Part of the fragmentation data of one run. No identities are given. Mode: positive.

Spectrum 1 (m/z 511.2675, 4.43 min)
```text
    163.111,100.0
    323.144,78.5
    151.073,72.5
    267.119,67.5
    171.111,62.6
    509.306,62.6
    153.090,62.1
    509.264,46.1
    145.107,42.8
    159.075,40.6
    125.092,39.6
    508.300,39.6
    239.164,38.4
    203.133,37.4
    149.093,36.8
    493.278,34.6
    301.093,34.1
    108.054,33.0
```

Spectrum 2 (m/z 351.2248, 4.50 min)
```text
    349.198,100.0
    333.204,62.0
    211.067,45.8
    209.120,45.1
    186.082,43.0
    165.091,42.2
    146.105,40.1
    168.978,40.1
    269.109,40.1
    168.095,38.7
    348.178,38.7
    163.090,38.0
    235.073,38.0
    145.061,37.3
    147.116,37.3
    191.101,36.6
    335.208,36.6
    95.101,34.5
```

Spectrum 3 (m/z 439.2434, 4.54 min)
```text
    437.250,100.0
    436.277,84.8
    437.212,63.8
    249.147,43.1
    209.117,39.9
    163.071,38.5
    159.120,37.6
    181.122,37.2
    437.284,33.9
    191.242,30.3
    171.084,29.8
    347.221,28.4
    91.055,27.1
    339.249,25.7
    181.089,25.2
    107.088,24.8
    177.127,24.8
    250.145,24.8
```

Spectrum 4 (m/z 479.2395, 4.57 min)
```text
    477.277,100.0
    135.083,43.4
    237.115,37.3
    119.083,28.7
    175.148,26.9
    476.271,26.9
    177.088,26.2
    137.063,22.9
    191.085,22.9
    109.106,21.5
    243.083,21.5
    349.192,21.5
    253.039,20.4
    337.120,20.4
    277.088,20.1
    137.095,19.7
    137.130,19.7
    189.056,19.7
```

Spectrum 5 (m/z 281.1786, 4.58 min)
```text
    165.069,100.0
    211.076,68.2
    197.059,57.5
    181.064,49.0
    178.078,45.1
    153.069,40.8
    199.075,40.1
    132.060,34.5
    207.079,33.7
    155.085,29.7
    205.065,27.6
    194.070,26.7
    179.087,25.5
    152.064,22.9
    158.073,22.7
    193.062,20.8
    212.076,20.8
    225.090,20.7
```

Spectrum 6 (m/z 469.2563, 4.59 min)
```text
    467.273,100.0
    267.125,98.3
    115.056,81.3
    203.142,81.3
    423.201,63.6
    149.096,59.3
    109.102,58.5
    351.206,55.1
    161.110,54.2
    207.103,52.5
    333.156,50.9
    169.123,50.0
    227.125,50.0
    177.105,48.3
    258.106,48.3
    265.141,48.3
    244.101,47.4
    165.067,46.6
```

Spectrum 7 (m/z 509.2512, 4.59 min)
```text
    507.284,100.0
    123.083,62.9
    291.158,55.6
    449.247,54.5
    133.066,52.8
    193.124,49.4
    267.123,49.4
    351.207,48.9
    435.264,44.4
    265.140,43.2
    268.159,41.6
    293.133,38.8
    149.097,38.2
    169.152,37.6
    184.084,36.5
    489.284,36.5
    93.072,36.0
    251.162,35.4
```

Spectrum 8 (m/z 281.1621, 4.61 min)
```text
    211.075,100.0
    115.055,43.0
    197.060,42.2
    165.069,31.7
    153.070,26.3
    225.090,24.4
    168.056,23.0
    179.085,22.6
    152.062,21.1
    181.063,21.1
    107.048,20.7
    141.069,20.7
    128.061,19.8
    199.076,18.8
    129.070,17.1
    155.086,14.6
    117.068,14.5
    210.068,14.3
```

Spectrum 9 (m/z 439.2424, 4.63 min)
```text
    437.256,100.0
    436.272,91.2
    251.131,66.2
    189.116,52.7
    267.114,52.7
    437.209,50.0
    191.104,48.0
    209.115,47.3
    145.104,43.2
    163.113,41.9
    91.051,40.5
    235.131,39.9
    268.127,39.9
    272.142,39.2
    234.149,38.5
    315.158,38.5
    110.915,37.8
    381.192,37.8
```

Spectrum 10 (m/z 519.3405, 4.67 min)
```text
    517.304,100.0
    251.126,46.6
    333.163,43.3
    505.273,42.9
    361.195,38.5
    501.303,38.5
    359.176,36.8
    323.175,33.6
    107.085,32.8
    263.131,32.0
    151.069,31.6
    148.119,30.4
    419.265,30.0
    516.293,30.0
    235.044,28.7
    245.122,28.7
    335.173,28.3
    431.260,27.9
```

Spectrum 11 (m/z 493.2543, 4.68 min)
```text
    249.109,100.0
    305.136,84.9
    491.259,46.4
    491.295,39.8
    191.105,29.2
    154.096,23.8
    307.137,23.0
    161.096,22.1
    167.069,20.2
    233.120,20.2
    177.093,20.0
    105.068,19.4
    491.208,18.9
    145.097,17.9
    245.070,17.7
    250.109,17.7
    307.161,16.4
    267.117,16.2
```

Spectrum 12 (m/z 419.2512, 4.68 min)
```text
    245.136,100.0
    149.098,96.7
    185.118,90.2
    135.082,89.1
    203.102,85.9
    417.226,83.7
    227.131,81.5
    359.216,81.5
    141.069,80.4
    171.101,76.1
    263.124,71.7
    363.432,71.7
    176.072,70.6
    283.060,69.5
    91.051,66.3
    153.078,65.2
    107.092,62.0
    340.172,62.0
```

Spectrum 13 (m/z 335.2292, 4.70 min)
```text
    190.058,100.0
    333.164,70.3
    204.081,65.3
    231.063,59.4
    205.056,57.4
    156.052,54.4
    110.095,52.5
    133.076,52.5
    157.075,51.5
    218.106,50.5
    129.067,49.5
    223.089,49.5
    107.086,48.5
    124.082,47.5
    157.197,47.5
    181.081,47.5
    188.982,47.5
    243.117,47.5
```

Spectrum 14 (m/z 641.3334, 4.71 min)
```text
    209.113,100.0
    639.324,97.6
    639.372,89.7
    437.211,81.8
    109.064,65.5
    409.213,58.2
    161.093,57.6
    638.323,55.8
    390.224,54.6
    189.088,50.9
    227.125,50.3
    306.145,49.7
    152.044,47.9
    409.219,47.3
    267.118,46.7
    225.112,45.5
    251.121,45.5
    175.072,43.6
```

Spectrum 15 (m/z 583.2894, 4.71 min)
```text
    581.319,100.0
    580.362,85.1
    581.358,61.6
    580.328,56.9
    207.071,47.2
    227.130,47.2
    149.097,45.4
    395.167,45.4
    581.280,44.4
    133.099,44.0
    211.098,42.1
    438.254,40.3
    438.225,38.4
    349.199,37.5
    197.078,36.6
    409.213,36.1
    345.171,35.6
    464.269,35.6
```

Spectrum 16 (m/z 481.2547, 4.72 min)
```text
    133.101,100.0
    105.068,49.3
    251.123,42.7
    479.255,42.7
    135.084,40.0
    107.086,39.5
    120.092,32.9
    207.133,32.9
    239.124,32.4
    104.873,31.6
    309.162,31.6
    130.049,28.4
    157.102,28.4
    153.086,27.1
    165.026,27.1
    175.115,27.1
    212.085,26.2
    284.271,26.2
```

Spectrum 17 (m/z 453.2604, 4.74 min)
```text
    451.263,100.0
    145.099,45.2
    105.069,44.3
    265.135,38.6
    341.119,21.2
    219.112,20.6
    163.133,20.3
    107.085,19.6
    360.972,19.6
    109.065,19.3
    131.097,19.3
    137.063,19.3
    164.115,18.7
    149.057,18.1
    317.175,18.1
    395.176,18.1
    263.124,17.8
    97.101,17.4
```

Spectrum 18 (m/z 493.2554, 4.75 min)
```text
    491.295,100.0
    249.115,69.6
    171.119,39.9
    250.113,36.7
    147.085,34.3
    305.141,33.6
    277.178,32.5
    149.096,31.8
    433.259,30.8
    135.082,28.7
    477.333,28.7
    491.214,27.3
    133.069,26.6
    353.164,25.5
    229.121,24.8
    131.085,24.5
    170.107,24.1
    249.140,23.8
```

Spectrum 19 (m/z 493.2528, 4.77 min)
```text
    149.094,100.0
    155.104,98.0
    491.262,98.0
    491.273,95.0
    491.301,91.1
    321.168,88.1
    223.148,86.2
    233.076,86.2
    105.069,84.2
    267.169,71.3
    191.108,70.3
    186.079,69.3
    165.100,67.3
    268.131,66.3
    137.060,65.3
    335.180,64.3
    247.124,63.4
    433.122,63.4
```

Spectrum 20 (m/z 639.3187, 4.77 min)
```text
    437.209,100.0
    637.375,88.3
    163.114,77.7
    455.248,68.7
    225.071,62.0
    197.074,60.9
    307.189,60.9
    107.086,60.3
    231.120,59.2
    453.211,55.9
    209.113,52.5
    421.224,52.5
    451.196,52.0
    193.086,49.7
    227.130,49.7
    455.213,49.2
    111.086,47.5
    433.181,46.4
```

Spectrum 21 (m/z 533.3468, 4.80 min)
```text
    531.294,100.0
    184.073,67.7
    245.137,55.8
    517.311,54.5
    373.219,45.5
    251.127,45.1
    109.061,41.7
    171.103,40.9
    515.287,40.9
    227.127,39.2
    335.185,37.9
    518.319,37.9
    214.850,36.2
    111.078,35.8
    124.998,35.3
    139.076,35.3
    393.219,34.9
    275.198,34.0
```

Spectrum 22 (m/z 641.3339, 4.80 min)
```text
    639.305,100.0
    227.129,60.8
    639.342,52.4
    579.307,32.2
    189.133,31.1
    207.106,30.1
    453.208,29.4
    163.113,29.0
    157.103,28.3
    211.093,28.3
    580.314,28.3
    437.245,26.9
    267.116,26.6
    627.333,25.9
    437.212,24.8
    351.203,24.5
    319.150,23.4
    327.212,23.4
```

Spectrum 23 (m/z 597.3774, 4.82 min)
```text
    595.345,100.0
    423.196,45.8
    227.127,29.0
    333.206,27.4
    409.181,26.8
    594.356,26.8
    131.154,24.1
    410.190,21.9
    197.080,21.7
    594.316,21.5
    424.199,21.3
    211.097,21.1
    353.221,20.7
    293.150,20.1
    163.111,19.9
    339.213,19.5
    149.094,19.3
    335.219,17.8
```

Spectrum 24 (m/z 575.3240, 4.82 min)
```text
    227.127,100.0
    213.111,95.3
    171.100,42.6
    387.199,37.6
    401.217,30.9
    125.095,28.0
    383.209,27.9
    157.086,24.9
    573.298,24.0
    415.229,22.8
    228.132,20.3
    153.090,19.1
    397.220,18.6
    398.222,17.3
    267.153,17.2
    335.186,15.3
    139.075,15.1
    557.298,14.2
```

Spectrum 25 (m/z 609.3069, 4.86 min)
```text
    209.078,100.0
    607.337,91.1
    423.194,71.4
    607.385,56.4
    421.188,52.5
    227.128,42.2
    197.076,40.0
    424.241,36.8
    563.314,36.1
    425.257,35.7
    149.098,35.4
    419.266,35.4
    593.323,35.0
    279.146,31.4
    171.105,31.1
    286.098,31.1
    145.064,30.4
    151.111,30.0
```

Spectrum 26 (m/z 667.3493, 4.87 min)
```text
    665.360,100.0
    423.197,77.3
    123.084,75.6
    211.087,72.1
    351.214,70.9
    664.416,70.3
    664.398,58.7
    411.191,57.0
    409.231,50.6
    209.084,49.4
    317.213,48.8
    333.197,48.3
    665.404,47.7
    105.073,46.5
    665.335,45.9
    295.156,45.3
    479.227,45.3
    145.109,44.2
```

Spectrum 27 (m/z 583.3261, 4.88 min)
```text
    581.324,100.0
    395.204,93.2
    409.220,76.6
    423.195,48.7
    337.164,45.7
    211.095,40.8
    213.112,35.6
    227.130,33.7
    424.200,32.6
    580.353,29.7
    396.203,28.6
    125.095,27.2
    437.212,25.8
    580.294,25.3
    157.089,23.9
    171.101,23.9
    135.083,21.5
    522.309,21.1
```

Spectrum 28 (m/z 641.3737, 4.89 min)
```text
    639.328,100.0
    227.127,55.9
    625.367,37.0
    639.282,29.2
    171.099,28.3
    143.085,28.0
    407.196,28.0
    638.368,28.0
    145.100,27.7
    637.265,27.7
    125.092,27.0
    165.095,26.0
    213.113,25.4
    549.365,24.1
    638.310,24.1
    209.113,22.2
    349.160,21.2
    203.099,20.9
```

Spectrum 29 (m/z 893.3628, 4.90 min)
```text
    177.055,100.0
    201.055,24.1
    145.028,21.9
    133.102,17.9
    171.100,17.9
    137.063,17.7
    333.203,17.6
    409.225,17.6
    316.278,17.2
    385.227,17.2
    299.135,16.3
    163.078,16.1
    526.353,15.4
    189.088,15.2
    532.369,15.2
    539.309,15.2
    579.301,15.0
    487.220,14.4
```

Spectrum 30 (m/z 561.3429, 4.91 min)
```text
    561.335,100.0
    559.321,69.0
    125.094,39.1
    213.112,33.8
    227.129,29.1
    171.101,26.1
    369.223,23.5
    245.143,20.5
    157.085,19.6
    373.221,19.5
    401.210,17.9
    265.148,17.4
    355.210,16.7
    421.256,16.4
    387.241,14.5
    447.272,14.3
    505.305,14.2
    111.080,13.9
```

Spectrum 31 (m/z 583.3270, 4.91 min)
```text
    581.326,100.0
    395.201,87.4
    227.129,58.9
    125.097,53.3
    580.345,47.0
    171.101,40.4
    267.157,40.0
    117.035,38.1
    167.105,37.8
    109.063,35.9
    373.218,35.9
    409.221,35.2
    295.173,34.1
    251.116,30.4
    211.099,30.0
    396.204,30.0
    423.192,30.0
    159.078,28.5
```

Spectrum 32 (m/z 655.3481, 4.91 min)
```text
    653.348,100.0
    437.210,85.5
    467.228,73.1
    109.101,61.4
    439.226,45.6
    211.101,38.0
    455.232,37.3
    245.151,35.8
    339.216,35.1
    227.130,32.9
    424.234,32.9
    609.315,32.3
    610.319,32.3
    121.103,31.6
    161.092,31.6
    652.374,31.0
    405.226,30.7
    163.112,29.8
```

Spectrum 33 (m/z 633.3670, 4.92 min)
```text
    227.127,100.0
    125.097,87.7
    171.102,83.5
    399.233,71.6
    633.365,50.3
    265.149,45.3
    445.240,38.6
    245.136,38.4
    397.224,36.1
    153.090,35.5
    109.099,29.6
    97.100,29.4
    107.086,28.8
    155.106,28.4
    349.207,28.0
    427.235,26.1
    400.239,25.3
    615.355,24.8
```

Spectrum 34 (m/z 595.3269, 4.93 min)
```text
    209.078,100.0
    593.332,95.3
    409.218,68.1
    123.079,64.3
    592.320,58.1
    477.272,57.1
    435.224,56.2
    451.263,55.2
    265.140,53.8
    105.071,53.3
    187.114,52.8
    107.084,50.0
    435.192,48.6
    249.145,46.2
    228.131,44.3
    191.103,41.4
    209.114,41.4
    211.082,40.9
```

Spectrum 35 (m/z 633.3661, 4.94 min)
```text
    227.130,100.0
    631.346,81.5
    125.097,48.3
    171.100,43.8
    397.232,39.8
    399.255,36.9
    415.225,36.9
    445.248,34.1
    417.219,32.4
    339.204,29.3
    407.232,28.4
    172.102,27.6
    399.229,27.6
    436.224,26.4
    631.413,26.4
    333.204,24.7
    589.335,24.7
    245.142,24.1
```

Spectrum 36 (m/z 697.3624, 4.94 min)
```text
    695.395,100.0
    270.027,74.3
    509.234,55.8
    695.343,55.8
    171.104,46.6
    393.191,46.6
    125.096,45.6
    487.272,44.7
    175.111,43.2
    245.155,42.7
    187.112,42.2
    356.190,41.8
    695.365,39.8
    473.249,38.8
    165.087,37.9
    289.136,37.4
    681.352,36.4
    133.099,35.9
```

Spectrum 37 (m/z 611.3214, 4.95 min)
```text
    437.216,100.0
    423.199,94.8
    211.094,74.7
    227.129,30.8
    171.101,27.3
    424.202,26.8
    609.331,25.8
    339.178,22.8
    139.073,21.9
    197.078,20.7
    438.219,18.3
    165.096,16.6
    367.204,15.3
    97.099,15.2
    125.098,15.2
    155.102,15.2
    121.101,15.0
    163.107,15.0
```

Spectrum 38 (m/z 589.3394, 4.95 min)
```text
    227.128,100.0
    171.102,40.9
    213.112,40.1
    383.206,39.1
    125.096,35.9
    401.215,34.5
    157.086,28.1
    397.222,25.0
    415.233,24.2
    153.090,22.0
    97.099,18.9
    245.138,17.6
    139.075,16.1
    228.131,16.0
    554.296,12.2
    589.337,12.2
    365.197,11.1
    402.223,11.0
```

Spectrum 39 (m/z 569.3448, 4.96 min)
```text
    227.126,100.0
    567.345,91.8
    171.098,88.0
    135.082,72.6
    566.365,60.6
    409.215,59.6
    125.094,57.9
    157.102,57.9
    273.147,50.3
    213.113,49.2
    353.202,46.4
    197.055,43.7
    223.125,43.7
    263.164,43.7
    267.095,38.8
    305.170,38.8
    209.153,38.2
    537.328,38.2
```

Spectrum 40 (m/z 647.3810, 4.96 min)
```text
    227.128,100.0
    171.103,48.2
    213.112,44.6
    125.096,42.5
    457.242,38.3
    151.111,37.8
    645.360,35.7
    121.100,33.9
    251.129,31.3
    133.098,30.3
    333.204,29.8
    459.249,27.2
    209.118,26.7
    175.076,26.4
    211.091,26.2
    143.086,25.9
    167.068,25.9
    151.078,25.1
```

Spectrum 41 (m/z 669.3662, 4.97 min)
```text
    667.330,100.0
    227.127,59.0
    479.230,41.5
    171.103,29.9
    480.225,24.5
    109.098,24.0
    367.176,24.0
    485.286,24.0
    121.098,23.2
    481.243,22.9
    427.228,21.9
    255.138,21.6
    135.082,21.4
    131.084,21.1
    267.116,21.1
    213.115,20.9
    450.240,20.9
    251.128,20.6
```

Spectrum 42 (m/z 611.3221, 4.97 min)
```text
    423.199,100.0
    437.214,65.9
    211.092,43.7
    227.131,23.4
    197.081,23.1
    424.201,22.4
    609.327,19.4
    125.096,18.0
    213.112,14.9
    438.214,13.1
    171.101,11.1
    401.213,9.3
    97.099,8.7
    133.098,7.8
    135.078,7.8
    596.318,7.8
    415.236,6.3
    151.111,6.2
```

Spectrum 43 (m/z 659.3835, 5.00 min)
```text
    227.128,100.0
    125.096,56.2
    265.145,50.9
    171.102,37.3
    659.375,30.7
    228.132,29.3
    191.106,28.9
    209.122,26.4
    153.096,25.2
    119.085,23.6
    367.210,22.9
    397.226,22.9
    657.366,22.3
    415.227,21.8
    95.087,21.6
    133.069,21.6
    149.094,21.1
    327.132,21.1
```

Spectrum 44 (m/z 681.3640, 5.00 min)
```text
    679.330,100.0
    679.389,60.8
    211.095,57.3
    679.424,56.9
    184.075,52.9
    121.103,51.3
    227.128,51.0
    493.238,49.8
    437.205,41.6
    125.098,32.5
    227.064,32.5
    211.063,32.1
    492.255,32.1
    283.155,31.8
    302.170,31.8
    95.083,31.4
    365.212,31.0
    290.102,30.2
```

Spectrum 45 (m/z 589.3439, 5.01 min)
```text
    227.128,100.0
    125.096,58.9
    213.111,43.0
    171.104,36.9
    587.330,34.7
    383.204,29.0
    401.215,26.2
    193.124,25.3
    589.351,24.7
    415.229,23.1
    279.146,21.4
    183.105,20.3
    209.115,20.3
    309.171,19.2
    397.227,19.0
    377.188,18.8
    228.137,18.6
    289.139,18.3
```

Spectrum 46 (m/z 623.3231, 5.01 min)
```text
    435.199,100.0
    437.214,92.8
    209.078,56.2
    621.393,31.3
    211.092,29.1
    436.200,26.2
    621.315,23.7
    171.101,21.5
    438.216,20.8
    439.226,17.3
    125.096,16.0
    415.243,16.0
    147.119,15.8
    123.081,15.2
    227.128,15.2
    620.328,14.6
    621.343,13.3
    423.238,13.0
```

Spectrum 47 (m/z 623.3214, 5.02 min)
```text
    435.199,100.0
    437.217,74.7
    209.079,70.0
    436.202,29.5
    621.395,27.6
    125.097,24.1
    227.125,23.5
    439.227,23.0
    123.081,22.4
    621.335,21.5
    438.214,19.4
    249.111,18.5
    211.093,17.8
    621.283,15.2
    433.219,14.5
    145.105,14.3
    135.082,14.2
    279.158,14.0
```

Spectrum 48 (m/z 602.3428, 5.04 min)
```text
    227.125,100.0
    123.080,65.6
    599.330,58.0
    97.099,33.4
    171.100,30.7
    245.141,24.2
    125.095,23.6
    395.194,23.6
    403.239,21.8
    153.091,21.4
    583.311,20.6
    413.213,20.3
    189.111,19.7
    217.123,19.0
    107.086,18.8
    600.331,18.6
    191.145,18.2
    105.071,18.0
```

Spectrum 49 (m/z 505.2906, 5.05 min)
```text
    317.173,100.0
    503.299,38.1
    318.175,25.9
    151.111,9.1
    389.189,8.8
    485.273,8.6
    433.270,8.2
    437.275,7.4
    293.140,7.3
    351.216,7.1
    135.082,6.9
    171.115,6.8
    181.154,6.7
    487.323,6.7
    213.105,6.5
    107.084,6.2
    111.097,6.1
    165.070,6.1
```

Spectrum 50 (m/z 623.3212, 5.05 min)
```text
    620.377,100.0
    621.344,92.3
    209.080,81.8
    621.382,80.2
    409.222,76.9
    435.202,76.9
    211.098,66.5
    437.208,65.9
    621.402,62.1
    188.073,56.0
    511.248,51.6
    177.055,51.1
    475.367,50.0
    123.082,48.9
    449.219,46.7
    303.124,45.6
    479.242,45.1
    423.214,44.5
```

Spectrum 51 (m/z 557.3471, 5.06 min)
```text
    555.342,100.0
    173.136,84.2
    171.101,82.4
    541.307,70.1
    227.124,69.5
    119.085,61.6
    237.157,57.3
    441.208,57.3
    125.098,56.7
    555.295,56.7
    135.081,54.9
    117.072,49.4
    153.088,48.8
    415.223,48.2
    121.098,47.6
    111.080,47.0
    123.082,47.0
    265.076,44.5
```

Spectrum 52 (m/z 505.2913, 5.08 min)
```text
    317.172,100.0
    503.298,63.3
    503.261,48.3
    318.173,36.7
    335.182,22.3
    241.149,21.6
    320.186,21.4
    211.092,19.3
    99.043,19.0
    229.069,18.8
    123.081,17.9
    133.101,17.6
    131.081,17.2
    389.240,16.9
    313.178,15.8
    387.178,14.8
    195.071,14.6
    157.082,14.4
```

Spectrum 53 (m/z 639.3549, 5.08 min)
```text
    637.345,100.0
    145.100,97.3
    227.128,72.7
    107.087,70.0
    334.206,57.9
    636.414,57.9
    109.103,56.8
    125.094,56.3
    129.069,53.0
    636.357,51.4
    171.100,50.3
    367.207,50.3
    437.199,49.2
    393.182,45.9
    353.196,45.4
    167.107,43.7
    451.228,43.7
    165.127,42.6
```

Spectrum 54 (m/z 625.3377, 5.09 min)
```text
    437.215,100.0
    438.217,36.6
    211.095,34.9
    227.127,23.1
    415.229,14.7
    171.102,13.5
    125.097,11.0
    439.228,11.0
    623.306,8.0
    161.098,6.6
    249.110,6.0
    97.101,5.8
    455.226,5.3
    228.132,5.1
    163.110,4.9
    175.114,4.8
    212.093,4.7
    283.155,4.6
```

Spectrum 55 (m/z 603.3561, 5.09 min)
```text
    227.129,100.0
    415.232,53.2
    171.102,51.6
    397.222,51.4
    125.097,24.3
    153.091,22.9
    97.102,19.7
    398.227,18.9
    245.139,17.2
    228.130,16.1
    416.234,14.4
    379.212,14.0
    585.320,12.0
    107.085,11.3
    567.316,8.8
    135.081,8.7
    586.328,8.7
    549.304,7.4
```

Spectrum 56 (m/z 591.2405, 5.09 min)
```text
    205.049,100.0
    137.059,92.9
    589.338,55.2
    163.078,44.6
    174.074,43.8
    189.089,43.8
    247.058,43.8
    138.063,43.0
    175.075,41.8
    203.111,41.5
    353.191,40.8
    122.035,36.2
    143.083,34.9
    177.053,29.6
    227.127,28.6
    151.075,28.3
    401.231,23.5
    126.095,23.0
```

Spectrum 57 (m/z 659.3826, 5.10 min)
```text
    227.127,100.0
    171.103,35.4
    125.097,33.1
    657.354,31.9
    209.115,27.5
    472.262,24.7
    453.252,24.6
    659.375,24.0
    415.239,23.9
    454.251,18.7
    228.132,17.0
    245.137,16.7
    261.043,16.7
    135.117,15.6
    471.258,13.9
    379.207,13.8
    163.113,13.4
    331.162,13.4
```

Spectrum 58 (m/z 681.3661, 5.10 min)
```text
    493.238,100.0
    267.122,85.8
    184.073,76.4
    171.097,52.0
    211.094,49.2
    679.376,47.6
    323.189,43.7
    679.324,42.9
    437.208,40.6
    679.452,39.4
    149.062,36.6
    121.100,35.8
    363.176,35.4
    565.367,35.0
    249.153,34.3
    397.260,34.3
    678.390,34.3
    679.445,34.3
```

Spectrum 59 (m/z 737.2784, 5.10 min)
```text
    565.292,100.0
    735.445,100.0
    227.125,85.9
    735.392,80.7
    125.098,66.7
    121.062,65.9
    349.141,63.7
    476.277,63.0
    734.422,63.0
    288.190,61.5
    733.450,61.5
    735.408,61.5
    543.199,60.7
    195.140,60.0
    547.358,58.5
    195.100,57.8
    95.047,57.0
    383.238,57.0
```

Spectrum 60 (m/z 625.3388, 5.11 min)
```text
    437.215,100.0
    211.094,42.9
    438.218,24.3
    227.126,20.0
    171.099,15.0
    125.096,13.4
    97.102,9.8
    415.232,7.8
    107.085,7.4
    439.217,5.9
    416.234,5.6
    228.131,5.5
    267.115,5.4
    193.084,4.7
    189.114,4.5
    153.090,4.4
```

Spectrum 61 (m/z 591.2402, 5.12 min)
```text
    137.060,100.0
    589.340,84.6
    211.090,35.8
    205.050,34.3
    161.058,34.0
    588.337,31.7
    163.116,28.5
    307.188,28.5
    227.129,28.2
    291.156,27.9
    325.170,27.0
    209.083,26.2
    175.072,25.3
    115.054,23.8
    149.095,23.8
    151.075,23.3
    591.247,23.0
    131.090,22.7
```

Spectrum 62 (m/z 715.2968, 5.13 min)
```text
    177.054,100.0
    145.029,68.4
    149.057,17.1
    178.057,17.0
    117.034,13.6
    137.058,12.6
    713.425,11.7
    204.105,9.0
    163.074,8.6
    713.392,8.3
    203.105,7.9
    227.127,7.7
    478.242,7.7
    209.112,7.5
    349.160,7.4
    125.058,7.3
    712.392,7.3
    247.066,6.9
```

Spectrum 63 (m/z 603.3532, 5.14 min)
```text
    227.128,100.0
    415.230,58.8
    397.224,52.9
    125.097,51.8
    171.101,47.0
    153.091,36.2
    228.130,25.4
    245.138,23.8
    567.311,23.4
    97.100,18.6
    601.366,18.6
    379.208,15.6
    135.081,14.8
    185.114,14.1
    189.112,13.9
    398.228,13.9
    586.321,13.5
    411.235,13.2
```

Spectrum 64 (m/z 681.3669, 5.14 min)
```text
    493.239,100.0
    267.120,88.9
    679.366,74.1
    679.441,63.4
    437.215,50.1
    679.401,50.1
    679.333,49.2
    211.098,42.5
    227.135,37.5
    184.075,36.6
    338.253,34.1
    111.080,32.3
    171.103,28.9
    257.190,28.9
    201.092,28.6
    223.131,28.6
    305.138,28.6
    163.111,28.3
```

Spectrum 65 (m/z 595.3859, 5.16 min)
```text
    593.331,100.0
    409.219,74.2
    551.377,55.2
    353.192,48.4
    349.197,45.0
    137.062,41.1
    125.094,36.8
    233.149,34.8
    109.065,30.6
    353.229,30.0
    95.085,29.7
    451.284,28.6
    135.078,27.5
    552.375,26.9
    407.199,25.8
    107.089,25.5
    399.242,25.5
    153.093,25.2
```

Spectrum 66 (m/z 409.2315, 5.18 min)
```text
    407.242,100.0
    221.130,76.9
    406.261,72.7
    223.094,63.6
    389.273,50.4
    151.117,49.6
    209.115,48.8
    230.163,48.8
    136.075,47.1
    156.099,47.1
    293.192,46.3
    215.060,43.0
    95.085,42.1
    99.080,42.1
    148.119,42.1
    225.051,42.1
    235.128,42.1
    112.084,41.3
```

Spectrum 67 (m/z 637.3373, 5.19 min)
```text
    449.211,100.0
    635.372,90.3
    125.095,79.0
    581.260,75.4
    450.211,72.8
    335.219,67.7
    211.091,64.1
    149.096,62.6
    239.132,61.0
    575.343,58.0
    199.150,55.9
    379.216,53.9
    437.220,49.3
    151.111,48.7
    309.179,46.7
    341.184,46.1
    324.184,44.6
    227.128,42.6
```

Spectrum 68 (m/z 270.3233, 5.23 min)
```text
    158.191,100.0
    156.171,86.9
    171.115,52.4
    74.033,48.6
    105.069,48.6
    175.021,44.9
    189.094,43.0
    152.982,42.0
    137.095,41.1
    221.855,41.1
    201.778,40.2
    93.095,37.4
    241.285,37.4
    186.044,36.4
    180.013,35.5
    268.171,35.5
    148.112,34.6
    233.956,33.6
```

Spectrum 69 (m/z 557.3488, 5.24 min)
```text
    555.348,100.0
    133.098,88.8
    227.128,84.5
    555.294,84.5
    237.127,75.9
    317.170,75.0
    105.070,74.1
    387.218,74.1
    245.140,67.3
    231.135,64.6
    419.234,64.6
    345.200,63.8
    171.101,62.9
    445.251,62.9
    187.112,61.2
    510.249,60.3
    370.239,59.5
    555.323,57.8
```

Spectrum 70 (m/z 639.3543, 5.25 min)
```text
    451.230,100.0
    211.093,65.7
    637.348,52.6
    437.216,39.9
    452.226,34.7
    199.148,31.1
    125.097,30.0
    227.123,26.2
    153.092,26.0
    133.102,21.6
    107.085,19.9
    363.163,19.9
    191.105,19.5
    197.134,19.5
    171.104,18.2
    438.220,18.2
    379.206,18.0
    139.115,17.5
```

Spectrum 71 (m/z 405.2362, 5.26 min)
```text
    249.145,100.0
    403.252,89.8
    214.075,88.4
    133.066,84.0
    208.101,84.0
    359.218,79.7
    316.913,78.2
    204.149,75.4
    215.089,75.4
    185.034,72.4
    193.050,69.5
    212.145,69.5
    211.069,68.1
    331.194,66.7
    107.084,63.7
    160.080,62.3
    209.051,62.3
    211.158,62.3
```

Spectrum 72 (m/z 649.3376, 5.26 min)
```text
    461.217,100.0
    647.398,96.3
    249.111,91.0
    475.229,56.8
    647.332,54.3
    109.067,44.0
    177.090,42.8
    333.169,40.7
    183.097,39.5
    449.255,39.1
    125.099,38.3
    107.084,36.6
    437.222,36.2
    149.095,35.8
    163.113,35.8
    193.117,35.4
    373.236,34.6
    267.168,33.7
```

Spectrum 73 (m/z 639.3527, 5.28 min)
```text
    437.215,100.0
    637.349,98.9
    451.223,80.4
    449.257,59.8
    636.370,59.3
    241.145,52.6
    184.072,48.4
    225.114,45.9
    421.219,45.3
    579.352,44.8
    452.232,44.3
    395.183,43.8
    415.238,43.8
    211.094,43.3
    117.069,42.8
    227.128,40.2
    255.141,40.2
    450.273,39.7
```

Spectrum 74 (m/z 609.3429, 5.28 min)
```text
    607.336,100.0
    421.222,51.5
    125.059,49.6
    435.235,48.9
    199.112,38.0
    211.090,38.0
    305.173,38.0
    151.078,37.6
    165.092,34.7
    489.203,34.3
    213.116,32.5
    535.322,31.4
    91.055,29.9
    491.219,29.6
    405.247,28.5
    195.099,28.1
    427.359,27.7
    143.082,27.0
```

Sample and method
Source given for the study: LapTop
MS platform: maXis
Study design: 47 runs from 96-well plate positions, measured on a maXis instrument.
Study: LapTop v2
